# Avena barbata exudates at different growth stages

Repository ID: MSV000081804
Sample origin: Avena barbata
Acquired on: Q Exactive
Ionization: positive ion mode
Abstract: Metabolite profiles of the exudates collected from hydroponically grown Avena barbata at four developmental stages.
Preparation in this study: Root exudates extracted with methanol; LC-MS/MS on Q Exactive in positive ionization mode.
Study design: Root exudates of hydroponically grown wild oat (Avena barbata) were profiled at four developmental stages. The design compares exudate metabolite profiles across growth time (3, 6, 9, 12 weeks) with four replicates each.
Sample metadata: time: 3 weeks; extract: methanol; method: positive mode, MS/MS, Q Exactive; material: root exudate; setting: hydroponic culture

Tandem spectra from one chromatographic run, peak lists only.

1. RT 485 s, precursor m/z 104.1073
58.066 / 14
60.082 / 13
86.061 / 1
104.108 / 100

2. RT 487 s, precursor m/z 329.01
98.985 / 100
174.993 / 36
176.990 / 15
224.092 / 2
251.000 / 6
252.998 / 12
306.041 / 6
329.007 / 3

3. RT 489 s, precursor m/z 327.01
98.985 / 100
174.993 / 54
251.001 / 23
327.010 / 3

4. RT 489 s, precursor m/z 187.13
83.086 / 9
88.023 / 68
104.993 / 7
105.049 / 2
142.069 / 4
187.127 / 100

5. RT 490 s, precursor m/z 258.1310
58.066 / 4
104.108 / 4
123.118 / 2
155.068 / 23
171.063 / 57
172.066 / 2
177.880 / 1
227.065 / 1
258.132 / 100

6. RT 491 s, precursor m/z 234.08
88.023 / 1
112.074 / 14
144.994 / 64
173.081 / 5
210.900 / 2
217.108 / 20
234.078 / 100

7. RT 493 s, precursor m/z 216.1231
60.045 / 1
70.066 / 1
72.082 / 2
74.097 / 3
81.071 / 19
89.060 / 1
98.097 / 25
99.100 / 1
111.045 / 3
116.072 / 1
130.032 / 1
139.015 / 1
142.050 / 2
155.071 / 4
160.061 / 7
173.081 / 7
199.098 / 1
216.124 / 100

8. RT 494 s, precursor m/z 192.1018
59.050 / 2
87.045 / 1
98.061 / 2
105.071 / 1
107.050 / 6
107.967 / 1
121.029 / 1
127.076 / 1
133.065 / 24
134.068 / 1
145.065 / 16
145.100 / 2
146.069 / 1
147.081 / 6
157.065 / 4
161.084 / 1
162.092 / 9
174.092 / 11
175.076 / 3
192.103 / 100

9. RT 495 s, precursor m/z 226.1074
56.051 / 2
60.045 / 100
90.056 / 11
107.050 / 6
147.044 / 3
190.087 / 4
208.097 / 3
226.108 / 37

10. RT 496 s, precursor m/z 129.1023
55.055 / 1
57.071 / 3
59.061 / 12
60.045 / 1
69.071 / 3
70.041 / 3
70.066 / 7
71.061 / 3
72.082 / 3
74.097 / 1
83.061 / 2
83.086 / 1
84.045 / 1
84.082 / 8
86.061 / 1
86.097 / 2
87.067 / 31
88.076 / 4
111.056 / 1
111.081 / 2
111.092 / 7
112.076 / 9
112.100 / 1
129.103 / 100

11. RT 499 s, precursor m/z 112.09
70.041 / 5
70.066 / 29
95.061 / 100
96.065 / 3
112.088 / 3

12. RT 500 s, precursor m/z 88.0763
58.066 / 1
70.066 / 24
72.045 / 8
72.082 / 18
88.077 / 100

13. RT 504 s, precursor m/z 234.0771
88.022 / 4
112.074 / 14
144.993 / 67
145.997 / 2
155.071 / 2
173.081 / 5
217.108 / 20
234.078 / 100

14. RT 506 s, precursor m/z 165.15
88.107 / 43
101.009 / 5
119.020 / 29
120.020 / 3
120.081 / 3
121.976 / 2
124.025 / 9
137.030 / 8
142.035 / 100
143.037 / 14
148.127 / 42
149.131 / 3
160.046 / 17
161.048 / 2

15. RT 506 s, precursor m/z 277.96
57.071 / 5
104.993 / 100
149.024 / 31
157.050 / 13

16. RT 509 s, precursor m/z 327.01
98.985 / 100
174.993 / 59
251.001 / 20
327.009 / 3

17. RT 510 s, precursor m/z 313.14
91.055 / 100
92.058 / 5
149.024 / 55
182.082 / 12
205.087 / 4
271.940 / 5
272.970 / 5
289.952 / 30
307.962 / 11
313.140 / 23

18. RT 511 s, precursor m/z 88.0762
70.066 / 23
72.045 / 7
72.082 / 16
88.077 / 100

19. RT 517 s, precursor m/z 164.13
78.953 / 2
88.107 / 3
101.009 / 4
119.020 / 29
119.979 / 6
120.103 / 3
122.943 / 2
124.025 / 7
137.030 / 8
142.035 / 100
148.128 / 3
158.964 / 2
160.046 / 21
164.129 / 35

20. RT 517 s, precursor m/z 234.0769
88.022 / 3
101.060 / 2
112.074 / 18
144.994 / 67
155.071 / 1
173.081 / 6
179.107 / 5
191.984 / 3
194.015 / 2
217.108 / 27
234.078 / 100

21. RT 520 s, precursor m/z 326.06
58.066 / 10
76.077 / 100
98.985 / 19
174.993 / 12
251.001 / 5

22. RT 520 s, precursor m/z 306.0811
88.076 / 2
174.039 / 100
175.042 / 3
219.175 / 23
261.031 / 3
306.082 / 78

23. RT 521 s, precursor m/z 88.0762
70.066 / 22
71.070 / 1
72.045 / 7
72.082 / 14
88.077 / 100

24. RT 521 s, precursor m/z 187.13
83.086 / 12
88.022 / 88
89.026 / 2
104.993 / 31
105.049 / 3
142.069 / 4
146.060 / 2
187.127 / 100

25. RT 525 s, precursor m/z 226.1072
60.046 / 100
72.045 / 3
90.056 / 27
107.050 / 7
147.045 / 4
190.087 / 4
208.098 / 5
226.108 / 52

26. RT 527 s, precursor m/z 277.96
57.071 / 2
104.993 / 100
149.024 / 23
157.050 / 11
238.037 / 4
256.047 / 6
277.956 / 3

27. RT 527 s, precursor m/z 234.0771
72.082 / 2
88.023 / 4
101.061 / 2
112.074 / 15
144.994 / 73
173.082 / 2
179.108 / 2
191.983 / 2
217.108 / 17
218.112 / 2
234.078 / 100

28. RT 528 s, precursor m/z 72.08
53.040 / 3
55.055 / 70
56.051 / 5
56.059 / 2
57.058 / 20
72.082 / 100

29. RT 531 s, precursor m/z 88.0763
70.066 / 21
71.069 / 1
72.045 / 7
72.082 / 24
88.077 / 100

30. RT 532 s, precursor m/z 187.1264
83.087 / 11
88.023 / 86
104.993 / 45
105.049 / 4
142.069 / 6
187.127 / 100

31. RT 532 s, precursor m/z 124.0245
101.009 / 14
111.021 / 11
119.020 / 100
120.020 / 9

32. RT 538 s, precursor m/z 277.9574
57.071 / 4
104.993 / 100
149.024 / 26
157.050 / 11
238.037 / 2
256.048 / 6

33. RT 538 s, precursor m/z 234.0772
72.082 / 2
88.023 / 3
90.092 / 2
101.061 / 2
112.074 / 19
116.987 / 1
144.994 / 65
173.082 / 6
201.233 / 1
217.108 / 21
234.078 / 100

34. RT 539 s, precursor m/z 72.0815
53.040 / 2
55.055 / 36
56.051 / 2
57.058 / 11
72.082 / 100

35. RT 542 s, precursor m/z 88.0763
70.066 / 25
72.046 / 7
72.082 / 29
88.077 / 100

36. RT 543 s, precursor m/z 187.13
83.086 / 7
88.022 / 70
104.993 / 49
105.049 / 2
130.939 / 2
142.069 / 3
187.127 / 100

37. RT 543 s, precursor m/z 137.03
55.019 / 84
65.007 / 54
73.029 / 100
119.017 / 57
137.026 / 19

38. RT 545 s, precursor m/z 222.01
98.976 / 78
116.987 / 74
134.997 / 61
140.002 / 55
149.024 / 6
153.008 / 6
158.013 / 100
175.087 / 5
176.024 / 10
177.056 / 4
180.979 / 23
198.990 / 22

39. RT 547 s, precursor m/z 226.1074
56.051 / 2
60.046 / 100
90.056 / 11
101.951 / 2
107.050 / 5
114.962 / 4
142.036 / 2
147.044 / 2
160.988 / 4
179.042 / 2
190.087 / 4
208.097 / 2
226.109 / 38

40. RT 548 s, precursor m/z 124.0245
101.009 / 12
111.021 / 11
119.020 / 100
120.020 / 9

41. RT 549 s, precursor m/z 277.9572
57.071 / 3
104.993 / 100
149.024 / 27
157.050 / 11

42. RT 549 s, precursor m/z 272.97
94.068 / 5
98.976 / 7
114.990 / 5
116.987 / 11
153.986 / 5
229.120 / 5
272.971 / 100

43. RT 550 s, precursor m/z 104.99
58.066 / 5
60.082 / 5
70.066 / 65
88.077 / 100

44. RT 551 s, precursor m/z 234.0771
88.023 / 5
112.074 / 15
144.994 / 64
171.028 / 2
173.081 / 5
179.107 / 2
217.108 / 24
234.078 / 100

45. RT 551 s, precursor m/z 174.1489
69.071 / 6
72.082 / 36
88.022 / 5
93.071 / 3
97.102 / 4
121.102 / 6
130.040 / 6
139.113 / 5
149.972 / 2
156.139 / 100
157.142 / 5
158.060 / 4
174.150 / 72

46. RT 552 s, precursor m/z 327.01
98.985 / 100
174.993 / 59
251.001 / 21
304.927 / 3
322.939 / 6
327.009 / 4

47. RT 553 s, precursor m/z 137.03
55.019 / 83
65.007 / 54
73.029 / 100
119.017 / 62
137.027 / 12

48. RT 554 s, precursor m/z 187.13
83.087 / 9
88.023 / 77
104.993 / 49
105.049 / 3
130.940 / 3
142.069 / 4
169.110 / 3
187.127 / 100

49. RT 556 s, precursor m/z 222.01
98.976 / 82
116.987 / 75
134.997 / 57
140.003 / 56
149.024 / 8
153.007 / 7
158.013 / 100
159.017 / 2
175.088 / 2
176.024 / 12
177.055 / 6
180.979 / 30
181.029 / 2
198.990 / 23

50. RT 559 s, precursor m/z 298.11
130.939 / 6
136.062 / 100
137.066 / 4
153.014 / 3
187.002 / 22
243.064 / 5
256.965 / 10
274.976 / 40
275.937 / 2
275.980 / 3
292.987 / 19
293.951 / 2

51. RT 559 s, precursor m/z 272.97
53.079 / 4
53.081 / 2
58.990 / 3
71.100 / 3
104.025 / 4
134.997 / 4
204.938 / 3
240.977 / 4
272.971 / 100
